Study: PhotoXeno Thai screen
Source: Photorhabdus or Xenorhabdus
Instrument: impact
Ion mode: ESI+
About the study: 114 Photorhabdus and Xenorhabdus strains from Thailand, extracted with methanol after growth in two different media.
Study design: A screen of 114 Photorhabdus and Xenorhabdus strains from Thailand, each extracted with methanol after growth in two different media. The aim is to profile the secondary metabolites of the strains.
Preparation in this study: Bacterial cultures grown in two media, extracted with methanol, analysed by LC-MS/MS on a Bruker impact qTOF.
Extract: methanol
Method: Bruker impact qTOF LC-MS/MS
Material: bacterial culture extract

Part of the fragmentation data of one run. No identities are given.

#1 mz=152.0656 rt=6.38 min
103.053 <999>; 117.056 <521>; 123.065 <172>; 99.010 <166>; 132.079 <156>;
112.952 <140>; 120.042 <129>; 122.070 <129>; 119.035 <124>; 104.026 <118>;
131.050 <118>; 113.071 <113>; 133.008 <113>; 138.074 <113>; 144.039 <113>;
101.003 <107>; 105.978 <107>; 137.082 <107>; 102.005 <102>; 141.016 <102>;
104.059 <97>; 104.993 <91>

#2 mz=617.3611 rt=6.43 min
599.355 <999>; 272.128 <988>; 314.150 <376>; 600.358 <325>; 273.131 <150>;
601.361 <73>; 315.154 <49>; 129.102 <46>; 128.106 <36>; 116.069 <33>;
297.122 <31>; 409.291 <28>; 617.368 <24>; 427.302 <24>; 599.440 <24>;
274.134 <21>; 99.090 <21>; 149.069 <17>; 229.097 <15>; 427.232 <15>;
213.124 <14>; 156.101 <14>

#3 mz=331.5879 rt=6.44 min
129.101 <999>; 321.246 <465>; 257.197 <340>; 327.919 <294>; 325.918 <262>;
312.732 <241>; 95.084 <218>; 321.747 <201>; 328.254 <194>; 252.195 <138>;
101.106 <130>; 268.228 <118>; 326.251 <113>; 181.097 <106>; 209.092 <106>;
313.236 <100>; 109.101 <99>; 240.172 <98>; 306.898 <86>; 326.893 <86>;
317.910 <85>; 311.904 <84>

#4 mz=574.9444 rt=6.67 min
116.069 <999>; 442.344 <645>; 129.102 <517>; 441.843 <507>; 434.832 <374>;
213.124 <337>; 300.155 <232>; 267.206 <225>; 567.939 <218>; 435.334 <214>;
257.199 <170>; 197.129 <164>; 385.290 <164>; 435.840 <163>; 560.931 <160>;
245.184 <155>; 312.193 <153>; 555.429 <136>; 465.266 <132>; 566.934 <129>;
147.112 <126>; 239.212 <123>

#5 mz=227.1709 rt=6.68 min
129.102 <999>; 95.084 <271>; 125.070 <230>; 130.085 <198>; 101.106 <139>;
130.105 <113>; 147.113 <100>; 181.098 <93>; 108.079 <86>; 95.047 <82>;
139.086 <77>; 118.923 <71>; 126.969 <70>; 97.074 <67>; 192.093 <65>;
109.100 <64>; 115.054 <61>; 208.144 <60>; 168.055 <58>; 121.100 <57>;
118.942 <56>; 95.058 <54>

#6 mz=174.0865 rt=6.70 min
144.044 <999>; 130.064 <472>; 159.068 <434>; 116.049 <183>; 145.047 <92>;
131.071 <90>; 160.071 <44>; 158.060 <43>; 103.053 <38>; 117.054 <31>;
143.072 <22>; 115.052 <22>; 132.045 <15>; 128.057 <15>; 144.080 <11>

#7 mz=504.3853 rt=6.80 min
340.259 <999>; 227.176 <267>; 326.244 <203>; 341.262 <203>; 116.069 <178>;
129.103 <161>; 199.180 <158>; 142.085 <122>; 148.060 <99>; 453.342 <90>;
439.329 <87>; 213.159 <87>; 391.303 <77>; 114.090 <69>; 228.179 <68>;
501.333 <67>; 324.291 <62>; 213.123 <60>; 196.134 <58>; 130.049 <55>;
454.347 <52>; 502.324 <48>

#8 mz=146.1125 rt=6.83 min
103.053 <999>; 95.047 <273>; 117.056 <235>; 144.079 <206>; 104.057 <201>;
115.054 <201>; 105.045 <189>; 102.046 <164>; 110.008 <147>; 113.117 <147>;
119.010 <147>; 101.997 <139>; 116.907 <139>; 134.919 <126>; 114.045 <113>;
120.080 <92>; 130.958 <92>; 105.069 <84>; 118.069 <84>; 131.002 <80>;
130.038 <76>; 108.956 <71>

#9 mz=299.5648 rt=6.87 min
129.101 <999>; 266.202 <268>; 257.197 <240>; 275.208 <207>; 95.084 <192>;
129.069 <166>; 147.113 <159>; 130.085 <120>; 101.106 <79>; 109.100 <74>;
266.704 <74>; 280.881 <73>; 274.878 <73>; 130.104 <71>; 240.171 <68>;
258.191 <61>; 285.887 <60>; 192.102 <55>; 293.898 <52>; 157.065 <50>;
276.210 <46>; 97.100 <43>

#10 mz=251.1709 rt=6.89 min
139.086 <999>; 110.059 <233>; 181.076 <206>; 209.070 <206>; 95.084 <157>;
227.082 <87>; 154.065 <84>; 140.090 <69>; 122.059 <35>; 129.101 <28>;
210.074 <26>; 111.091 <23>; 112.075 <23>; 129.068 <21>; 237.067 <19>;
130.063 <16>; 155.060 <16>; 96.043 <15>; 140.068 <15>; 182.057 <14>;
168.042 <12>; 212.176 <12>

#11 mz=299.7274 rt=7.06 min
129.069 <999>; 133.064 <244>; 115.053 <155>; 129.102 <136>; 128.061 <119>;
132.080 <105>; 157.065 <81>; 95.084 <48>; 257.197 <36>; 174.091 <36>;
155.060 <32>; 105.068 <29>; 192.102 <27>; 244.132 <25>; 115.085 <19>;
117.070 <19>; 112.074 <17>; 130.073 <17>; 103.053 <17>; 126.090 <16>;
127.053 <16>; 201.053 <16>

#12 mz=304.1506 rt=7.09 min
129.069 <999>; 133.064 <235>; 115.053 <128>; 130.072 <112>; 157.065 <102>;
132.080 <91>; 128.062 <91>; 192.102 <63>; 174.091 <38>; 129.101 <31>;
134.068 <30>; 175.076 <29>; 244.133 <22>; 304.154 <22>; 105.069 <19>;
146.097 <18>; 155.060 <18>; 117.069 <15>; 112.075 <13>; 158.068 <13>;
172.075 <12>; 131.084 <12>

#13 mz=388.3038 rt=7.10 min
388.306 <999>; 129.101 <193>; 385.292 <193>; 382.303 <122>; 344.147 <113>;
385.794 <79>; 382.965 <61>; 384.305 <53>; 340.258 <51>; 376.781 <50>;
294.893 <47>; 257.198 <45>; 384.975 <38>; 386.290 <36>; 383.298 <35>;
379.312 <35>; 227.174 <34>; 295.225 <33>; 130.063 <31>; 308.974 <31>;
95.085 <31>; 380.944 <30>

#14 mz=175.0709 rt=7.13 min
144.043 <999>; 128.062 <773>; 129.068 <678>; 130.065 <642>; 159.068 <494>;
115.053 <350>; 103.053 <250>; 127.053 <250>; 155.061 <228>; 131.070 <216>;
105.068 <189>; 133.064 <177>; 117.057 <175>; 145.047 <161>; 116.050 <132>;
143.072 <130>; 116.002 <91>; 157.065 <87>; 101.002 <84>; 156.079 <64>;
98.085 <55>; 120.079 <55>

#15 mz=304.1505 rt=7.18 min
129.069 <999>; 133.064 <244>; 115.053 <135>; 157.064 <108>; 130.073 <106>;
128.061 <98>; 132.080 <65>; 129.101 <62>; 192.101 <50>; 175.075 <33>;
174.092 <29>; 134.068 <23>; 155.060 <23>; 95.085 <22>; 146.096 <18>;
144.079 <18>; 105.068 <18>; 158.068 <14>; 112.073 <13>; 304.155 <13>;
116.056 <13>; 131.082 <11>

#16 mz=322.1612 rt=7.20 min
129.069 <999>; 133.064 <254>; 157.065 <134>; 115.053 <115>; 130.072 <113>;
128.061 <65>; 175.075 <51>; 132.080 <51>; 192.102 <50>; 134.068 <27>;
174.091 <19>; 150.091 <18>; 155.060 <17>; 158.068 <15>; 105.069 <14>;
304.155 <12>; 116.057 <10>

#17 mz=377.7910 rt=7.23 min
129.101 <999>; 377.794 <596>; 257.198 <223>; 341.138 <125>; 369.281 <100>;
95.084 <99>; 275.209 <96>; 121.099 <93>; 368.791 <89>; 374.964 <83>;
115.085 <82>; 372.277 <66>; 109.099 <65>; 205.134 <65>; 147.114 <64>;
97.103 <62>; 239.110 <61>; 294.893 <61>; 123.119 <59>; 375.256 <58>;
323.131 <57>

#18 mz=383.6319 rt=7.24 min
129.102 <999>; 378.285 <979>; 341.137 <660>; 229.191 <499>; 381.950 <450>;
257.198 <373>; 109.099 <363>; 378.787 <356>; 308.976 <348>; 290.223 <300>;
377.966 <291>; 344.146 <256>; 269.186 <237>; 304.154 <235>; 378.959 <235>;
95.084 <226>; 379.289 <224>; 128.106 <206>; 97.100 <202>; 369.779 <189>;
214.986 <187>; 370.280 <174>

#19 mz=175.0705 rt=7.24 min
128.062 <999>; 129.069 <494>; 130.065 <423>; 144.045 <362>; 115.053 <273>;
159.067 <243>; 127.052 <170>; 117.055 <152>; 133.064 <98>; 103.054 <90>;
118.091 <83>; 155.058 <83>; 131.071 <77>; 105.070 <74>; 101.002 <72>;
116.054 <69>; 148.110 <69>; 132.047 <60>; 158.065 <59>; 97.994 <56>;
145.049 <56>; 95.062 <45>

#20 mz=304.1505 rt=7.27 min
129.069 <999>; 133.064 <251>; 115.053 <141>; 157.065 <116>; 130.072 <114>;
128.062 <96>; 132.080 <44>; 175.075 <34>; 192.102 <28>; 144.080 <23>;
129.101 <23>; 155.060 <22>; 134.068 <19>; 158.068 <19>; 105.069 <17>;
107.048 <16>; 174.091 <15>; 257.165 <13>; 116.057 <12>

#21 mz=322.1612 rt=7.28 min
129.069 <999>; 133.064 <232>; 157.064 <155>; 115.053 <112>; 130.072 <93>;
192.102 <60>; 132.080 <59>; 128.061 <57>; 175.075 <56>; 174.091 <28>;
134.067 <21>; 155.059 <20>; 158.068 <19>; 304.154 <16>; 150.091 <16>;
105.069 <13>; 129.101 <12>; 146.096 <12>; 116.057 <11>

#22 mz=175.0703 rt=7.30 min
144.045 <999>; 128.061 <876>; 101.002 <561>; 115.054 <532>; 103.052 <422>;
117.069 <413>; 116.062 <303>; 117.054 <291>; 145.047 <274>; 116.051 <217>;
130.066 <209>; 159.066 <201>; 160.068 <201>; 129.070 <172>; 135.092 <168>;
132.045 <160>; 134.956 <160>; 131.071 <131>; 100.074 <127>; 131.052 <119>;
99.986 <115>; 133.068 <111>

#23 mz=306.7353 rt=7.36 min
129.101 <999>; 144.081 <729>; 129.069 <620>; 109.100 <303>; 95.084 <205>;
136.975 <186>; 240.139 <182>; 172.076 <180>; 275.208 <171>; 145.082 <146>;
257.164 <141>; 105.069 <132>; 198.090 <130>; 147.113 <127>; 133.064 <123>;
115.052 <120>; 121.101 <112>; 107.085 <102>; 170.095 <98>; 128.062 <94>;
201.101 <92>; 96.080 <91>

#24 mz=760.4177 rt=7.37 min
399.167 <999>; 498.234 <531>; 130.064 <319>; 159.092 <299>; 499.237 <269>;
417.177 <266>; 516.246 <252>; 282.108 <240>; 298.119 <171>; 316.128 <164>;
116.070 <151>; 400.169 <146>; 245.185 <115>; 130.050 <101>; 213.159 <95>;
517.249 <94>; 187.087 <87>; 629.322 <82>; 173.129 <77>; 317.135 <63>;
160.096 <60>; 389.186 <59>

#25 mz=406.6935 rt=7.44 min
406.697 <999>; 350.155 <275>; 384.685 <121>; 397.691 <116>; 350.657 <89>;
328.142 <77>; 327.152 <76>; 130.064 <68>; 398.193 <54>; 284.115 <51>;
341.150 <43>; 305.140 <41>; 375.679 <40>; 129.101 <38>; 385.184 <32>;
293.119 <24>; 385.689 <20>; 318.147 <18>; 362.672 <17>; 381.084 <16>;
275.111 <15>; 400.831 <15>

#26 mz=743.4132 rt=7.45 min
197.128 <999>; 225.123 <698>; 471.245 <677>; 413.182 <605>; 499.240 <459>;
512.253 <395>; 469.300 <326>; 159.092 <290>; 612.324 <289>; 500.245 <270>;
245.186 <269>; 530.259 <246>; 743.417 <246>; 129.101 <239>; 472.248 <230>;
427.221 <225>; 414.182 <207>; 296.125 <198>; 130.064 <194>; 455.215 <191>;
400.168 <178>; 324.194 <175>

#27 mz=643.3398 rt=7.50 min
413.183 <999>; 159.091 <814>; 512.250 <699>; 129.102 <585>; 130.065 <509>;
296.124 <443>; 414.189 <323>; 530.260 <280>; 116.068 <278>; 431.193 <272>;
574.926 <259>; 580.922 <243>; 144.064 <229>; 270.125 <214>; 573.927 <208>;
513.251 <189>; 312.136 <183>; 253.098 <177>; 572.426 <167>; 257.197 <159>;
581.431 <152>; 288.131 <148>

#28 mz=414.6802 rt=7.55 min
129.102 <999>; 130.064 <540>; 257.198 <240>; 95.085 <233>; 149.023 <226>;
97.101 <172>; 120.082 <167>; 97.063 <165>; 326.135 <144>; 96.079 <139>;
121.099 <136>; 132.101 <125>; 156.101 <122>; 144.079 <120>; 147.114 <114>;
285.137 <112>; 123.115 <111>; 291.108 <108>; 371.277 <108>; 157.006 <100>;
128.107 <98>; 378.789 <98>

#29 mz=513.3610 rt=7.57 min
241.191 <999>; 269.186 <716>; 142.121 <201>; 155.117 <136>; 382.270 <135>;
242.194 <125>; 197.165 <90>; 513.363 <89>; 245.185 <85>; 270.189 <74>;
225.159 <69>; 169.133 <45>; 383.273 <44>; 112.111 <44>; 140.142 <44>;
129.102 <35>; 213.158 <31>; 116.070 <29>; 126.091 <28>; 143.124 <25>;
185.164 <21>; 126.127 <21>

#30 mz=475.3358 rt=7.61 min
475.340 <999>; 471.671 <258>; 472.008 <256>; 471.337 <192>; 157.065 <127>;
469.337 <121>; 469.667 <103>; 470.001 <89>; 324.288 <66>; 116.070 <62>;
129.101 <60>; 473.304 <59>; 385.292 <58>; 471.002 <56>; 472.339 <54>;
472.662 <52>; 463.321 <46>; 465.672 <46>; 470.673 <45>; 370.289 <43>;
257.197 <42>; 374.291 <42>

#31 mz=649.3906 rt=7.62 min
329.183 <999>; 328.187 <879>; 187.108 <695>; 129.102 <501>; 441.272 <409>;
300.190 <409>; 211.108 <324>; 154.085 <228>; 428.250 <224>; 298.177 <181>;
330.185 <166>; 172.098 <149>; 144.101 <148>; 229.117 <132>; 258.146 <128>;
215.139 <108>; 628.299 <107>; 143.082 <92>; 442.274 <89>; 554.349 <86>;
116.069 <85>; 301.195 <81>

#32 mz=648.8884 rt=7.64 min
328.187 <999>; 329.184 <907>; 441.271 <815>; 300.191 <418>; 187.108 <295>;
129.102 <249>; 642.383 <221>; 442.273 <205>; 554.354 <201>; 428.249 <172>;
628.297 <167>; 211.108 <164>; 330.186 <129>; 563.348 <121>; 116.070 <118>;
229.120 <117>; 172.097 <115>; 541.335 <115>; 298.177 <90>; 270.177 <88>;
563.848 <77>; 555.357 <75>

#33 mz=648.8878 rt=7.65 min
328.188 <999>; 329.183 <768>; 441.271 <632>; 187.107 <348>; 300.191 <288>;
129.101 <239>; 642.381 <197>; 554.355 <183>; 428.249 <142>; 172.097 <136>;
211.107 <127>; 628.296 <119>; 229.117 <113>; 330.186 <112>; 541.334 <106>;
442.274 <104>; 563.346 <99>; 116.069 <98>; 639.889 <89>; 648.891 <77>;
270.182 <73>; 298.175 <71>

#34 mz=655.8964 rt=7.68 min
342.203 <999>; 329.182 <856>; 455.286 <676>; 225.124 <590>; 187.108 <406>;
243.134 <395>; 314.208 <316>; 343.205 <219>; 428.252 <204>; 568.370 <198>;
570.357 <152>; 330.185 <128>; 143.117 <126>; 456.288 <125>; 642.383 <121>;
284.198 <105>; 298.175 <90>; 570.858 <85>; 172.097 <84>; 655.904 <80>;
316.187 <70>; 429.257 <69>

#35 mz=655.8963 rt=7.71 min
342.202 <999>; 329.182 <784>; 225.123 <585>; 455.286 <560>; 243.134 <394>;
314.207 <366>; 187.108 <318>; 428.251 <214>; 568.371 <199>; 343.205 <154>;
456.289 <141>; 330.184 <134>; 642.382 <127>; 655.902 <94>; 298.177 <82>;
541.334 <75>; 258.146 <73>; 143.118 <72>; 244.137 <69>; 315.211 <64>;
569.373 <62>; 570.359 <58>

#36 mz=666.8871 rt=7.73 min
225.123 <999>; 243.133 <988>; 342.202 <813>; 187.108 <657>; 329.182 <577>;
201.123 <341>; 351.165 <339>; 144.101 <314>; 666.885 <270>; 314.206 <260>;
455.289 <258>; 143.118 <231>; 154.085 <229>; 343.206 <225>; 284.197 <198>;
258.145 <193>; 188.112 <173>; 581.344 <170>; 664.359 <166>; 226.127 <164>;
185.165 <159>; 143.081 <153>

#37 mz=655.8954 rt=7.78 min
342.203 <999>; 329.182 <635>; 455.286 <447>; 187.108 <432>; 225.123 <418>;
243.133 <322>; 314.208 <269>; 343.204 <232>; 428.248 <151>; 568.370 <140>;
456.288 <116>; 330.184 <106>; 258.146 <93>; 642.380 <87>; 655.903 <83>;
143.118 <81>; 172.098 <79>; 570.856 <79>; 298.176 <77>; 643.383 <75>;
541.334 <72>; 570.360 <72>

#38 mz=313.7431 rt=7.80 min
275.207 <999>; 129.101 <573>; 258.181 <357>; 188.071 <345>; 147.113 <334>;
159.092 <258>; 130.085 <253>; 130.064 <231>; 95.084 <170>; 109.100 <145>;
195.150 <132>; 271.144 <119>; 101.106 <102>; 123.116 <96>; 276.211 <87>;
97.099 <86>; 205.097 <78>; 260.196 <68>; 213.159 <65>; 304.739 <63>;
146.060 <55>; 306.281 <49>

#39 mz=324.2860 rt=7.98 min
129.100 <999>; 114.091 <520>; 152.946 <449>; 134.975 <309>; 95.085 <299>;
147.114 <231>; 95.049 <202>; 130.106 <189>; 101.105 <182>; 109.099 <179>;
131.001 <179>; 111.090 <166>; 129.069 <150>; 141.024 <150>; 142.083 <143>;
156.077 <143>; 100.109 <137>; 107.085 <137>; 131.051 <130>; 188.175 <130>;
128.105 <127>; 170.917 <127>

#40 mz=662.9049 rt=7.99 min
356.218 <999>; 329.181 <789>; 187.108 <777>; 342.202 <596>; 239.139 <586>;
469.301 <560>; 257.149 <431>; 343.198 <307>; 455.285 <285>; 428.250 <265>;
225.124 <261>; 328.221 <254>; 253.155 <245>; 201.123 <240>; 370.237 <238>;
357.222 <232>; 314.207 <214>; 470.305 <188>; 582.388 <186>; 243.135 <178>;
271.166 <177>; 483.316 <167>

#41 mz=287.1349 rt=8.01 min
157.076 <999>; 130.064 <982>; 118.065 <973>; 228.231 <598>; 158.061 <478>;
211.145 <373>; 175.088 <364>; 129.101 <316>; 119.067 <248>; 152.947 <202>;
107.083 <165>; 131.067 <162>; 142.089 <151>; 144.078 <134>; 98.093 <131>;
229.235 <131>; 114.089 <122>; 186.127 <120>; 136.970 <114>; 170.957 <111>;
205.131 <111>; 143.043 <108>

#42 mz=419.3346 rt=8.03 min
341.168 <999>; 341.670 <408>; 130.065 <242>; 129.101 <240>; 319.154 <202>;
149.023 <178>; 342.172 <96>; 282.242 <92>; 116.069 <69>; 319.655 <62>;
126.091 <57>; 95.084 <47>; 295.127 <47>; 385.289 <45>; 146.057 <45>;
135.117 <43>; 320.152 <43>; 109.102 <41>; 192.102 <38>; 324.290 <37>;
410.327 <37>; 159.115 <36>

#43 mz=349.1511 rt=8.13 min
157.064 <999>; 129.102 <821>; 129.070 <528>; 101.104 <390>; 226.148 <344>;
112.113 <339>; 114.091 <333>; 132.085 <304>; 222.159 <258>; 349.152 <258>;
142.087 <247>; 327.143 <247>; 109.098 <224>; 128.062 <224>; 137.131 <224>;
193.134 <224>; 128.104 <218>; 175.094 <218>; 257.198 <218>; 333.898 <218>;
126.089 <207>; 130.100 <207>

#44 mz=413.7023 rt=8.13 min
130.064 <999>; 154.086 <216>; 129.102 <165>; 122.061 <98>; 131.069 <59>;
332.677 <59>; 333.171 <54>; 142.085 <53>; 151.088 <53>; 143.080 <44>;
282.145 <44>; 257.197 <42>; 394.182 <40>; 130.103 <37>; 319.127 <37>;
100.110 <36>; 183.115 <36>; 336.677 <32>; 407.222 <32>; 114.090 <31>;
132.100 <31>; 155.092 <31>

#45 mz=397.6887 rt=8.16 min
397.692 <999>; 341.150 <272>; 130.064 <119>; 319.136 <66>; 327.151 <64>;
129.101 <44>; 284.116 <42>; 375.681 <41>; 388.686 <40>; 376.685 <31>;
318.147 <29>; 144.064 <27>; 126.054 <25>; 296.133 <23>; 332.145 <23>;
376.178 <23>; 131.067 <20>; 95.085 <18>; 275.113 <17>; 147.113 <17>;
342.155 <17>; 390.305 <15>

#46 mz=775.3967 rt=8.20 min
314.207 <999>; 562.324 <382>; 120.080 <244>; 319.165 <237>; 301.155 <219>;
169.134 <209>; 466.234 <192>; 197.129 <187>; 448.224 <143>; 315.211 <116>;
218.117 <111>; 662.351 <101>; 756.427 <74>; 665.330 <72>; 563.327 <60>;
445.244 <59>; 449.226 <57>; 461.274 <55>; 307.164 <53>; 413.182 <48>;
417.251 <48>; 467.238 <46>

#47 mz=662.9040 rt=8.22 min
356.218 <999>; 329.182 <804>; 469.302 <714>; 187.108 <394>; 328.223 <354>;
428.250 <266>; 582.384 <243>; 129.102 <231>; 239.139 <193>; 470.305 <189>;
642.380 <186>; 357.221 <171>; 370.234 <149>; 200.128 <130>; 662.909 <125>;
563.348 <122>; 483.318 <120>; 330.184 <115>; 270.182 <102>; 257.149 <96>;
653.903 <95>; 258.146 <94>

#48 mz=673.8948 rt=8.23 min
673.899 <999>; 356.217 <705>; 187.108 <654>; 469.303 <436>; 329.183 <343>;
351.164 <307>; 328.222 <269>; 370.235 <228>; 357.219 <225>; 129.102 <209>;
574.337 <180>; 200.128 <179>; 450.235 <163>; 172.134 <156>; 253.152 <153>;
483.320 <153>; 239.137 <145>; 582.391 <145>; 188.111 <134>; 567.333 <111>;
428.251 <109>; 664.365 <107>

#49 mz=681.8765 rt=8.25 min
681.881 <999>; 187.108 <218>; 253.156 <124>; 182.118 <86>; 329.185 <85>;
351.165 <70>; 267.170 <68>; 370.236 <57>; 663.873 <52>; 660.376 <51>;
196.134 <50>; 650.864 <49>; 662.878 <49>; 200.127 <47>; 672.877 <47>;
129.102 <45>; 239.137 <45>; 637.358 <44>; 651.374 <44>; 673.377 <42>;
171.111 <41>; 340.669 <39>

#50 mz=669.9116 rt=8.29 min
370.234 <999>; 329.182 <902>; 483.317 <625>; 253.155 <619>; 187.108 <442>;
271.166 <412>; 342.238 <316>; 428.250 <264>; 371.236 <251>; 596.401 <213>;
484.321 <181>; 330.184 <162>; 642.382 <141>; 143.117 <135>; 384.249 <125>;
669.915 <122>; 570.356 <121>; 182.117 <111>; 570.856 <103>; 541.335 <89>;
267.170 <88>; 254.158 <88>

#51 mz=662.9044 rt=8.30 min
329.181 <999>; 356.217 <817>; 469.302 <556>; 370.234 <472>; 187.108 <441>;
301.154 <343>; 428.250 <318>; 129.102 <311>; 483.318 <300>; 328.223 <288>;
642.385 <187>; 582.386 <186>; 215.139 <184>; 330.185 <180>; 357.222 <177>;
253.154 <177>; 662.906 <168>; 342.237 <164>; 200.128 <150>; 120.079 <145>;
563.348 <144>; 470.305 <142>

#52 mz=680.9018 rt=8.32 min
680.903 <999>; 370.233 <761>; 187.108 <618>; 253.154 <612>; 271.164 <480>;
581.345 <335>; 351.163 <330>; 483.318 <264>; 329.182 <262>; 342.239 <188>;
371.235 <187>; 143.117 <169>; 200.128 <167>; 671.899 <138>; 484.321 <112>;
450.231 <109>; 546.329 <109>; 545.823 <106>; 171.112 <99>; 254.158 <98>;
258.145 <97>; 596.401 <97>

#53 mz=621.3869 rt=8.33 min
232.129 <999>; 370.234 <683>; 253.155 <424>; 483.318 <334>; 384.250 <317>;
271.166 <268>; 331.197 <258>; 143.117 <238>; 267.171 <210>; 342.240 <178>;
596.406 <165>; 285.180 <158>; 161.091 <157>; 200.130 <131>; 233.132 <129>;
371.237 <111>; 545.329 <110>; 171.115 <109>; 415.254 <104>; 521.827 <96>;
185.091 <94>; 316.187 <90>

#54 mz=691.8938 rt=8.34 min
691.898 <999>; 688.889 <763>; 689.392 <568>; 689.891 <287>; 690.392 <85>;
253.155 <46>; 669.883 <28>; 667.379 <27>; 666.875 <26>; 370.234 <24>;
483.320 <24>; 674.866 <23>; 679.885 <19>; 682.391 <18>; 342.240 <16>;
680.381 <16>; 670.384 <16>; 644.870 <15>; 680.884 <15>; 681.895 <15>;
329.183 <15>; 480.012 <14>

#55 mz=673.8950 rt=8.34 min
329.182 <999>; 253.155 <909>; 370.233 <779>; 187.108 <741>; 271.165 <370>;
182.117 <290>; 483.318 <286>; 342.239 <260>; 143.117 <226>; 428.250 <200>;
298.176 <186>; 267.170 <183>; 330.185 <182>; 371.236 <160>; 171.113 <144>;
258.145 <141>; 384.250 <126>; 254.157 <121>; 200.129 <114>; 188.111 <106>;
215.138 <106>; 143.081 <92>

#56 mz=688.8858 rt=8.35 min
688.890 <999>; 685.385 <51>; 684.891 <38>; 370.234 <32>; 669.881 <25>;
680.383 <21>; 253.154 <21>; 626.843 <21>; 667.382 <18>; 483.317 <18>;
666.877 <18>; 330.186 <17>; 679.885 <17>; 626.358 <17>; 682.891 <16>;
475.339 <16>; 187.110 <16>; 658.873 <16>; 329.180 <15>; 667.880 <15>;
370.269 <15>; 670.386 <14>

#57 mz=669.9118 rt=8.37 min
329.182 <999>; 370.233 <937>; 187.108 <536>; 253.155 <518>; 483.317 <516>;
384.249 <387>; 271.165 <328>; 267.170 <260>; 342.238 <256>; 596.401 <232>;
497.333 <226>; 428.251 <219>; 371.237 <194>; 642.381 <190>; 669.916 <178>;
330.185 <163>; 285.181 <161>; 143.117 <148>; 484.321 <123>; 356.254 <106>;
570.357 <101>; 258.145 <96>

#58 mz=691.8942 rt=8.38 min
691.898 <999>; 688.889 <786>; 689.390 <556>; 689.892 <240>; 690.386 <62>;
689.449 <46>; 187.107 <32>; 667.378 <30>; 253.154 <30>; 674.360 <29>;
679.884 <28>; 688.401 <28>; 626.843 <27>; 687.880 <27>; 480.686 <25>;
214.144 <23>; 625.849 <23>; 660.877 <21>; 670.390 <21>; 688.963 <21>;
669.875 <20>; 647.868 <20>

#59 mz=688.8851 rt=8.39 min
688.890 <999>; 685.394 <119>; 684.890 <105>; 329.182 <63>; 686.391 <53>;
370.234 <46>; 253.158 <42>; 428.247 <41>; 187.108 <40>; 669.878 <39>;
666.874 <35>; 267.171 <34>; 213.161 <33>; 654.363 <29>; 201.120 <29>;
595.689 <26>; 680.907 <26>; 129.103 <25>; 340.259 <25>; 585.354 <25>;
638.834 <24>; 414.256 <24>

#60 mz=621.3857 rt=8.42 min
232.129 <999>; 370.233 <820>; 483.317 <506>; 129.101 <313>; 331.198 <279>;
342.238 <274>; 253.155 <243>; 371.236 <193>; 271.166 <160>; 484.322 <159>;
298.175 <149>; 545.329 <149>; 270.182 <149>; 161.092 <148>; 214.144 <137>;
596.400 <133>; 196.133 <113>; 233.132 <98>; 186.150 <80>; 514.824 <78>;
324.228 <76>; 415.255 <76>

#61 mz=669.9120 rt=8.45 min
370.233 <999>; 329.182 <779>; 483.317 <688>; 187.107 <359>; 342.238 <319>;
253.155 <238>; 428.250 <230>; 596.401 <212>; 129.101 <210>; 484.320 <197>;
642.381 <192>; 371.237 <168>; 214.144 <135>; 330.184 <129>; 563.349 <119>;
669.915 <117>; 270.182 <117>; 271.165 <104>; 356.218 <88>; 563.849 <85>;
298.176 <80>; 258.145 <79>

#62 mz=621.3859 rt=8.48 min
370.233 <999>; 232.129 <918>; 483.317 <579>; 342.238 <385>; 331.198 <301>;
253.154 <287>; 129.102 <214>; 214.145 <209>; 371.236 <201>; 545.329 <189>;
484.319 <165>; 514.821 <144>; 596.399 <143>; 186.149 <129>; 161.091 <126>;
270.182 <120>; 271.165 <114>; 143.081 <111>; 298.177 <105>; 233.132 <92>;
196.132 <89>; 316.186 <85>

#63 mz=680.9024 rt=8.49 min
680.905 <999>; 370.234 <829>; 187.108 <817>; 483.317 <487>; 329.182 <454>;
342.239 <381>; 351.164 <353>; 253.155 <348>; 574.341 <333>; 214.143 <294>;
371.237 <259>; 129.101 <242>; 596.402 <199>; 186.149 <192>; 664.362 <171>;
450.233 <170>; 679.378 <160>; 671.901 <141>; 258.144 <131>; 574.840 <131>;
343.241 <116>; 484.316 <111>
